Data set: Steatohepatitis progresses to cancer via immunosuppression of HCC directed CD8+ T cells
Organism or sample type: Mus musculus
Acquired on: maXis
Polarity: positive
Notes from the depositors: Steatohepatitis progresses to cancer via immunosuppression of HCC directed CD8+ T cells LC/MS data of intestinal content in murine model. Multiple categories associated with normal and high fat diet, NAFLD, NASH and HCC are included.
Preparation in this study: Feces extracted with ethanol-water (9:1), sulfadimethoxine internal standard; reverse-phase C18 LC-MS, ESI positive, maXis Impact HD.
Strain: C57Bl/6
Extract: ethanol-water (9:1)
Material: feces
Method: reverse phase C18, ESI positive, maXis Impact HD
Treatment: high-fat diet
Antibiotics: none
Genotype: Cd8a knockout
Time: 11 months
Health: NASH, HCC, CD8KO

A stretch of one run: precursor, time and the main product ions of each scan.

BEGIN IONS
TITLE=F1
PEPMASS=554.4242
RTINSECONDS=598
121.1007 3
131.0028 5
149.0103 3
149.1338 3
163.1492 3
207.1359 5
223.0509 6
244.1568 12
321.2108 8
339.2234 33
339.2953 3
340.2288 4
357.2326 9
376.2758 100
376.7770 45
377.2796 12
395.2484 5
554.4209 25
END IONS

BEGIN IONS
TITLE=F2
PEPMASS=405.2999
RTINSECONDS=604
109.1061 1
133.1028 1
171.1369 15
172.1462 2
187.1507 1
212.0397 1
231.1782 1
237.1425 1
247.2611 2
263.2524 1
265.2575 2
287.0926 1
357.2366 1
357.2968 2
403.2840 1
403.3156 3
403.4036 2
405.3000 100
END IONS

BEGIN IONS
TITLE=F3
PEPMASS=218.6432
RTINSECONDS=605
86.9715 7
95.0879 11
109.0787 9
109.0997 17
115.1153 6
121.0999 10
131.0036 17
147.0820 7
149.0121 69
165.1352 8
167.0234 24
177.1381 7
198.1331 21
198.8635 7
207.0912 8
207.1321 100
216.1401 7
217.1101 21
END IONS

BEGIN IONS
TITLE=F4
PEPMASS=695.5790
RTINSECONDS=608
339.2891 80
340.2910 14
341.2997 2
356.2781 2
379.2834 100
380.2877 23
END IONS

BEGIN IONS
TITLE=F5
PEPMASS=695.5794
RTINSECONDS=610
339.2897 75
340.2903 17
356.2751 2
377.2716 2
379.2838 100
380.2855 26
381.2926 3
693.4861 2
END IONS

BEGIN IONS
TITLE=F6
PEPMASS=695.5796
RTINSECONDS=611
339.2899 75
340.2919 16
356.2769 3
377.2644 2
379.2832 100
380.2868 22
383.2639 4
383.3153 2
692.5151 3
693.4343 3
693.4833 2
693.5573 3
END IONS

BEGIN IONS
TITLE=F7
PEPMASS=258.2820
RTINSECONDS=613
85.1016 17
131.0027 21
137.1155 12
189.1540 7
201.0771 7
207.1313 3
239.1210 7
243.1464 7
258.2841 100
END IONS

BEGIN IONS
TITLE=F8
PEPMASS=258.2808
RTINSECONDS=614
87.0804 5
99.1154 4
103.0723 9
109.1026 6
111.0838 6
149.0129 4
151.1003 4
157.0542 4
201.1942 4
207.1351 3
211.1418 5
229.1431 5
240.0952 4
240.2754 4
258.2823 100
END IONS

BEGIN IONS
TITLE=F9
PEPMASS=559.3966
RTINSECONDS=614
121.1023 3
133.1040 3
175.1468 3
219.1382 3
245.1841 3
261.1488 2
279.1568 3
289.1715 3
302.2218 3
441.2998 3
521.4166 3
540.3704 3
541.3876 5
543.4042 5
556.3815 6
557.3814 100
557.4529 7
559.3987 97
END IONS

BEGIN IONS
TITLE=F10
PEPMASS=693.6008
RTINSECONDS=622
339.2886 6
351.2896 100
352.2921 22
363.2877 2
365.3047 74
366.3081 15
379.2824 5
691.4950 3
END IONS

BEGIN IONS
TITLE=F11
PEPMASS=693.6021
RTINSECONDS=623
339.2888 5
351.2897 100
352.2935 21
353.2953 3
363.2883 5
364.2870 2
365.3042 72
366.3065 13
379.2814 5
690.5009 3
691.5101 4
END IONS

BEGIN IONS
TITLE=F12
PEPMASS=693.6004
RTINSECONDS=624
339.2904 7
340.2927 3
351.2893 100
352.2942 19
353.2968 4
363.2892 10
365.3043 61
366.3085 16
379.2831 8
690.5018 5
691.5072 11
END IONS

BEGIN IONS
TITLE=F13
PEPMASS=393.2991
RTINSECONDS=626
86.0926 4
95.0857 1
123.0844 1
132.1015 14
149.0336 1
151.1159 3
201.1339 2
221.1908 2
264.1685 1
351.2870 3
352.4205 1
359.2931 2
364.3963 1
391.2009 1
391.2879 2
391.3116 2
391.3410 2
393.2979 100
END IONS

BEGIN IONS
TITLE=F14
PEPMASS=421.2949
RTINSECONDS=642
81.0662 3
120.0856 5
132.1045 4
135.1152 4
159.1161 6
173.1361 5
193.1414 3
195.1454 6
217.1965 6
241.1953 3
337.2106 3
387.3218 11
402.1858 4
403.3246 5
419.2753 4
419.3133 12
419.3604 3
421.2910 100
END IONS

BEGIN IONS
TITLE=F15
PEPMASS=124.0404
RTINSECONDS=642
96.0456 1
124.0407 100
END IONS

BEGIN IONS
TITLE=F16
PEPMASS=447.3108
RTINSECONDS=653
163.0161 4
163.1559 4
165.0907 11
183.0445 6
183.1116 6
213.0077 4
246.1716 4
249.1293 5
339.2364 4
384.3030 5
400.2953 4
400.3460 4
427.3567 5
428.3620 4
431.3461 7
444.3107 7
445.3265 14
447.3091 100
END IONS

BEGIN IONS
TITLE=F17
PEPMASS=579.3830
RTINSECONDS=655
81.0681 6
131.0865 7
156.0736 6
235.2075 4
279.2392 5
305.2408 4
449.3143 4
523.4567 4
545.4177 4
558.4655 7
559.4722 9
560.4767 5
563.4285 5
576.3753 4
576.4783 4
577.3695 4
577.4141 9
579.3805 100
END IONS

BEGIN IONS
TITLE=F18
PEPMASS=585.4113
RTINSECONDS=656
99.0854 5
119.0873 11
151.1173 5
159.1199 5
163.1520 7
227.1819 6
240.1043 5
261.2228 5
271.1444 5
299.1398 16
305.2523 5
319.2256 5
532.4541 6
582.3778 8
582.4619 6
583.4034 28
583.4606 9
585.4078 100
END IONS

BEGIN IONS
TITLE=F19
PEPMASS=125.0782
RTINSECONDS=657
80.0479 100
END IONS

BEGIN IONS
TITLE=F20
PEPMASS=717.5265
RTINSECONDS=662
86.0955 5
140.0702 5
144.0623 5
184.0751 100
186.0801 5
204.0849 5
217.1385 4
286.2249 4
319.2263 15
338.2020 5
339.2431 4
339.2887 8
347.2568 17
348.2552 4
577.5214 11
714.5538 5
715.5103 14
717.5265 80
END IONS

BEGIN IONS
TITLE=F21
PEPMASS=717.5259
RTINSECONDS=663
133.1015 4
184.0751 79
204.0903 9
247.1763 5
311.2582 5
319.2217 5
320.2311 5
339.2902 10
340.2988 10
347.2558 15
348.2613 6
577.5197 13
578.5154 4
579.5362 7
714.5656 5
715.4998 11
715.5739 4
717.5264 100
END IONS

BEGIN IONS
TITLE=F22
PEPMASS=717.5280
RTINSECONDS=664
119.0862 3
184.0749 88
185.0790 7
204.0884 5
308.2942 3
319.2273 11
339.2979 4
347.2560 17
348.2630 5
378.2839 3
577.5162 13
701.5449 3
714.4903 7
715.4800 8
715.5230 10
715.5766 3
715.6463 3
717.5289 100
END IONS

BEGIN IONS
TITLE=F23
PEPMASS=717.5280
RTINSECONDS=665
123.1194 6
125.0008 6
184.0757 100
186.0743 9
204.0874 8
281.1769 6
282.2815 5
319.2275 14
337.2006 5
339.2887 7
347.2562 23
577.5169 19
625.4965 6
714.5165 10
714.5880 7
715.5263 16
715.6063 6
717.5286 94
END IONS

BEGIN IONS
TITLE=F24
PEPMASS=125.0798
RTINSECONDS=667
81.0321 18
83.0602 77
107.0616 19
116.9737 18
125.0833 100
END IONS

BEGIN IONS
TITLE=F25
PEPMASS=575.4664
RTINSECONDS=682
81.0700 22
121.1022 20
125.0997 20
131.0890 24
277.2177 17
279.2343 55
375.3314 18
445.3771 18
461.3632 39
475.3808 20
527.5005 19
537.3069 32
541.4690 21
557.4641 64
559.4771 50
572.4351 40
573.4537 100
575.4609 76
END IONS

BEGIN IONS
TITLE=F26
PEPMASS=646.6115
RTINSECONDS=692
97.1043 4
252.2683 7
254.9597 6
262.2543 29
264.2709 100
265.2728 19
280.2714 7
282.2791 10
336.2415 4
610.5934 5
627.4976 5
628.6011 71
629.6093 22
630.6111 10
632.6332 8
643.3917 5
643.4917 77
644.4972 43
END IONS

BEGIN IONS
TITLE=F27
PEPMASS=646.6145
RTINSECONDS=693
250.2570 6
252.2710 9
254.9521 6
262.2540 17
263.2557 6
264.2701 100
265.2738 12
280.2671 6
282.2856 14
283.2826 6
307.2583 5
628.6003 49
629.6052 19
630.6072 7
632.6372 5
643.4042 5
643.4891 55
644.4963 34
END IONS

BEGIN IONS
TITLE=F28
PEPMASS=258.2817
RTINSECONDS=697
85.1017 7
147.0843 8
149.0446 6
178.0753 5
211.1002 7
240.2780 6
258.2798 100
END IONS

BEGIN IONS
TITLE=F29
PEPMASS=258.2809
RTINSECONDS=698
173.0659 5
223.2141 5
256.2691 4
258.2806 100
END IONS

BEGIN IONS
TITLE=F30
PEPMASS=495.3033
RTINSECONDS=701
135.1187 4
137.1341 3
179.1808 3
251.1886 5
274.2129 3
275.2907 3
280.2393 4
307.2498 3
363.1899 4
366.8169 3
377.3397 3
417.3914 3
429.2253 4
474.3614 4
492.5076 4
493.3459 4
493.3900 7
495.3001 100
END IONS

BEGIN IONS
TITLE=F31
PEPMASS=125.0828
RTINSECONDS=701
83.0613 100
END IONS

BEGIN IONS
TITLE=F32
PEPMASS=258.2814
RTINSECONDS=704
99.1172 7
110.0707 4
141.0992 9
143.0634 10
150.9963 7
203.1202 7
214.0865 4
216.1440 12
258.2802 100
END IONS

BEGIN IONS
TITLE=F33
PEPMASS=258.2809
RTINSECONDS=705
217.1001 7
220.1492 10
240.2790 7
241.2765 10
258.2793 100
END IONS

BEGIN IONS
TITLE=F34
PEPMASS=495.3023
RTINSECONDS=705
99.0786 3
111.1166 5
133.1036 3
159.1186 4
163.1486 3
184.0723 6
199.1507 3
207.2208 3
217.1123 3
278.1963 3
279.2301 4
303.7205 3
317.2538 3
370.3030 3
385.2736 6
413.3540 4
492.4532 3
495.3015 100
END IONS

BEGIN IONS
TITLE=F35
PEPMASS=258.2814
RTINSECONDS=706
166.9786 6
229.2153 12
258.2832 100
END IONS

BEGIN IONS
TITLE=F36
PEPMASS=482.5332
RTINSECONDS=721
133.1065 1
226.2595 1
254.2836 3
255.2900 2
258.2805 1
305.2036 1
310.3654 1
318.2567 1
370.1326 1
380.4279 1
417.3703 1
463.3831 2
464.3914 1
464.5109 2
479.4149 1
480.4495 2
480.5180 20
482.5322 100
END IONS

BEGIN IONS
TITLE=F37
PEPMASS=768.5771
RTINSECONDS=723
125.0002 7
137.0489 2
184.0752 100
185.0809 7
341.3064 3
627.5482 5
628.5327 4
765.5421 3
766.5723 11
END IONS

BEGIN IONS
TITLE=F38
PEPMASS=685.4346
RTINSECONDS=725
108.0852 6
117.0916 7
125.0046 5
133.0984 5
184.0752 88
185.0741 5
233.1754 6
307.2648 4
425.3052 5
429.0902 5
609.3987 6
665.4601 9
682.4805 9
682.5547 5
682.6017 9
683.4987 28
683.5718 6
685.4358 100
END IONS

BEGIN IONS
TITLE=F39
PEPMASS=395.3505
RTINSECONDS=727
123.1182 5
135.1182 7
136.0665 3
138.1350 5
139.0878 5
145.0531 7
161.1348 3
217.9321 3
225.1391 3
247.2433 3
248.0645 4
270.1819 4
335.2611 4
376.2624 3
379.3053 3
385.8665 8
393.3474 4
395.3517 100
END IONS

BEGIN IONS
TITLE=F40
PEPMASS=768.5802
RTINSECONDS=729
86.0959 3
184.0750 100
185.0780 6
186.0805 2
361.2793 2
627.5330 7
766.5759 8
768.5913 22
END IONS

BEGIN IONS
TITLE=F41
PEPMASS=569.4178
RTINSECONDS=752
138.0657 6
180.0749 4
191.1089 5
218.1563 2
219.1008 3
263.2319 2
264.2642 3
265.2721 2
282.2898 3
290.1796 4
291.2326 2
300.2921 6
310.3103 3
566.5024 2
566.5593 5
567.4048 3
567.5563 3
569.4183 100
END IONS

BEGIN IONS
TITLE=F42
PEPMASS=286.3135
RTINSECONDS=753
85.0998 3
111.1154 4
156.0644 3
228.9038 3
229.1111 5
286.3131 100
END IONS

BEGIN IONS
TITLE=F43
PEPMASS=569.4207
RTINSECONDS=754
135.0509 2
171.1562 2
178.1046 2
180.0769 5
191.1080 2
251.2372 2
264.2741 6
282.2776 6
290.1921 2
302.2302 4
312.3280 2
439.3572 3
531.4365 3
548.5451 3
549.4468 2
566.5573 8
567.4289 2
569.4204 100
END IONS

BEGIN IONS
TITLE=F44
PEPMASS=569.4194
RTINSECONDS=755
107.0865 3
123.1216 3
191.1078 6
219.1034 4
233.1203 4
238.2148 2
264.2747 3
282.2806 3
290.1872 4
300.2885 3
311.2402 2
533.4587 2
555.4574 2
566.5306 2
566.6324 3
567.4679 4
567.5198 2
569.4193 100
END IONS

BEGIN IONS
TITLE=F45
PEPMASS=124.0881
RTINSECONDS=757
84.0468 1
124.0879 100
END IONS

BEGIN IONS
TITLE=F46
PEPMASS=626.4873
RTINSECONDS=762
115.0869 6
189.1279 3
194.1291 3
247.1684 8
259.2019 3
261.1473 3
275.1631 3
289.1815 3
318.2220 9
346.2517 12
365.3192 6
383.3296 9
607.5565 3
609.4777 2
623.4653 14
623.5611 3
624.4801 8
626.4848 100
END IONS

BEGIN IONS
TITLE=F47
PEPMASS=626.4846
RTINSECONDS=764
115.0875 9
194.1233 3
247.1667 5
275.1652 4
305.2469 2
318.2155 6
346.2542 9
347.3076 3
357.3145 3
365.3186 5
366.2969 4
383.3275 5
401.3476 3
609.4870 3
611.5005 2
623.4707 11
623.5315 2
626.4851 100
END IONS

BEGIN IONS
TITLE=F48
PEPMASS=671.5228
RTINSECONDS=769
97.1007 2
194.1348 1
261.2278 1
263.1665 5
277.2154 2
307.1942 1
344.2465 1
347.2565 2
348.2636 2
359.2872 1
364.2627 6
365.2652 2
567.4957 1
653.5257 2
668.4969 4
668.5481 2
669.5057 28
671.5225 100
END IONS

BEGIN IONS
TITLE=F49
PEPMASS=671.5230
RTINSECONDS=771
109.1025 2
165.0908 2
207.1363 3
217.1607 2
220.1458 2
263.1659 10
277.2137 2
283.2819 2
308.1937 2
346.2519 2
347.2569 6
364.2619 5
615.5256 2
668.4818 2
668.5465 3
668.5942 2
669.5042 31
671.5220 100
END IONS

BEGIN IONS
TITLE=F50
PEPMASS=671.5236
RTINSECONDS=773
101.0693 2
132.0997 2
207.1364 5
236.1399 2
247.1671 2
263.1673 3
277.2128 3
289.1822 2
307.2832 2
347.2603 3
364.2622 5
365.2614 2
667.5005 3
668.4910 3
668.5109 3
668.6141 3
669.5067 31
671.5237 100
END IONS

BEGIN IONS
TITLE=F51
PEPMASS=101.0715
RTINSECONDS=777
100.0759 19
101.0202 15
101.0709 100
101.1101 12
END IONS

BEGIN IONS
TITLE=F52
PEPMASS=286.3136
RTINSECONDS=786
116.9720 6
193.8751 6
286.3147 100
END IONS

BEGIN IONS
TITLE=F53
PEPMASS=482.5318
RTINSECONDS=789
85.1011 2
127.0125 2
130.0690 2
211.1207 4
226.2583 2
254.2900 8
256.2733 2
258.2798 11
267.2322 1
287.3145 1
300.2847 2
322.3687 2
342.3031 1
350.9471 2
394.4465 2
464.5290 2
480.5183 8
482.5316 100
END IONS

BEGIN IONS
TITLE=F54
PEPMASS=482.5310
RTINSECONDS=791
109.0993 2
137.0994 2
226.2520 2
254.2879 11
255.2835 2
258.2751 3
263.2356 2
298.3106 2
301.1772 2
303.2836 2
333.2348 2
438.2603 3
463.4684 2
464.4337 2
464.5402 8
465.5280 2
480.5026 5
482.5302 100
END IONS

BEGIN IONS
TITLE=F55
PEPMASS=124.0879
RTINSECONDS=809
107.0653 5
124.0868 100
END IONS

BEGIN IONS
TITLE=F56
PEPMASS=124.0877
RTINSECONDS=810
123.0740 6
124.0396 40
124.0876 100
END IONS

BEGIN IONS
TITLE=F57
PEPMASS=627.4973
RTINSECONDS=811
121.1020 8
141.0625 4
159.1140 5
221.2328 6
280.2435 5
303.2498 6
307.2671 7
308.2783 5
317.2095 4
327.2464 4
335.2678 6
607.5437 4
608.5121 5
614.5155 7
624.5779 7
625.4810 44
625.5574 11
627.4926 100
END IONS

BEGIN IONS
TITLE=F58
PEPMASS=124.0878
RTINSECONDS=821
123.0922 2
124.0398 34
124.0874 100
124.3784 3
END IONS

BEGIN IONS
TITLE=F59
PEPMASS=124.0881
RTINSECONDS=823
123.0934 18
123.9632 10
124.0401 41
124.0880 100
END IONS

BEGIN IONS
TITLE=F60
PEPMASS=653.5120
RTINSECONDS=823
134.0719 3
176.1364 3
252.2755 3
263.1657 3
273.1867 3
275.1628 3
307.2721 3
338.2923 3
344.2339 16
345.2368 6
345.4289 3
348.2648 7
371.2593 3
385.2908 3
447.4342 3
615.5239 4
651.4954 45
653.5114 100
END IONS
